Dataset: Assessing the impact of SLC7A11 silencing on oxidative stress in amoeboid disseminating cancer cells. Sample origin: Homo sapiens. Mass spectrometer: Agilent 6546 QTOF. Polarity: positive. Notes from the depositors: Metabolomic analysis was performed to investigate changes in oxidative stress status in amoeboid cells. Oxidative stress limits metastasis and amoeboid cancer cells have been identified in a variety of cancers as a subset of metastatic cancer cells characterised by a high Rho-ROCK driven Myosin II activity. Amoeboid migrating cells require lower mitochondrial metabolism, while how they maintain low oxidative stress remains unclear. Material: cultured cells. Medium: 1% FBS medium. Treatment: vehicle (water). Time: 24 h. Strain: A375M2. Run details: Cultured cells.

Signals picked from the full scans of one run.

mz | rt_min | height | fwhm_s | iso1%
954.228 | 12.41 | 8.0e3 | 8 | -
1116.085 | 12.41 | 7.8e3 | 8 | -
946.228 | 12.41 | 7.8e3 | 10 | -
886.001 | 12.41 | 7.3e3 | 8 | -
992.579 | 12.41 | 7.2e3 | 8 | 109
1023.245 | 12.41 | 7.1e3 | 18 | -
1115.719 | 12.41 | 6.9e3 | 13 | -
944.764 | 12.41 | 6.9e3 | 14 | -
927.837 | 12.41 | 6.8e3 | 7 | -
850.990 | 12.41 | 6.7e3 | 7 | -
1214.886 | 12.41 | 6.4e3 | 8 | -
1025.151 | 12.41 | 5.5e3 | 10 | -
1003.242 | 12.42 | 1.8e4 | 7 | -
1094.349 | 12.42 | 1.1e4 | 5 | -
1002.991 | 12.42 | 1.0e4 | 7 | 126
944.378 | 12.42 | 1.0e4 | 12 | -
1004.911 | 12.42 | 9.9e3 | 6 | -
944.303 | 12.42 | 9.9e3 | 14 | -
802.735 | 12.42 | 8.9e3 | 6 | -
1003.492 | 12.42 | 8.5e3 | 6 | -
946.074 | 12.42 | 8.3e3 | 14 | -
916.530 | 12.42 | 8.2e3 | 9 | -
1115.993 | 12.42 | 8.1e3 | 9 | -
1005.075 | 12.42 | 8.0e3 | 8 | -
927.759 | 12.42 | 7.7e3 | 9 | -
945.996 | 12.42 | 6.7e3 | 18 | -
918.140 | 12.42 | 6.4e3 | 8 | -
1116.261 | 12.42 | 6.4e3 | 6 | -
1191.087 | 12.42 | 6.4e3 | 6 | -
861.565 | 12.42 | 5.9e3 | 7 | -
878.702 | 12.42 | 5.6e3 | 10 | -
1003.077 | 12.44 | 1.6e4 | 8 | -
925.993 | 12.44 | 1.3e4 | 8 | -
926.071 | 12.44 | 1.3e4 | 13 | -
926.151 | 12.44 | 1.2e4 | 7 | -
925.917 | 12.44 | 1.1e4 | 9 | -
926.305 | 12.44 | 9.7e3 | 11 | -
1094.267 | 12.44 | 9.6e3 | 14 | -
1094.171 | 12.44 | 9.3e3 | 7 | -
1012.480 | 12.44 | 8.0e3 | 8 | -
